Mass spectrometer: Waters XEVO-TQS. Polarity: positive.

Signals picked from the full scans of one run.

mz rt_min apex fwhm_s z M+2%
500.813 7.70 5.8e5 44 - -
432.388 7.70 3.9e5 32 - -
336.632 7.70 3.5e5 32 - -
395.007 7.75 1.2e6 38 - -
150.111 7.75 3.5e5 41 - -
199.846 7.80 1.4e6 13 - -
253.165 7.80 7.4e5 32 - -
230.762 7.80 6.9e5 28 - -
148.703 7.80 6.3e5 28 - -
157.664 7.80 5.6e5 32 - -
358.714 7.80 4.9e5 38 - -
514.831 7.86 1.4e6 16 - -
279.216 7.86 9.1e5 22 - -
140.318 7.86 6.1e5 32 - -
514.767 7.91 2.0e6 16 - -
432.580 7.91 1.4e6 28 - -
198.758 7.91 4.0e5 35 - -
465.800 7.96 1.3e6 35 - -
493.068 7.96 1.1e6 32 - -
493.004 7.96 1.0e6 28 - -
350.777 7.96 5.5e5 28 - -
452.103 7.96 4.0e5 25 - -
385.982 8.02 9.0e5 16 - -
119.003 8.02 8.7e5 35 - -
157.984 8.02 8.1e5 32 - -
149.151 8.02 6.6e5 19 - -
120.028 8.02 5.3e5 19 - -
316.021 8.02 4.7e5 28 - -
359.163 8.02 4.2e5 51 - -
336.696 8.02 3.0e5 22 - -
421.827 8.07 1.5e6 19 - -
514.895 8.07 1.2e6 22 - -
492.748 8.07 1.1e6 16 - -
279.024 8.07 8.7e5 13 - -
492.620 8.07 6.1e5 47 - -
430.084 8.07 5.8e5 66 - -
167.010 8.07 5.2e5 54 - -
166.946 8.07 4.8e5 28 - -
395.839 8.07 4.6e5 28 - -
199.718 8.12 7.1e5 13 - -
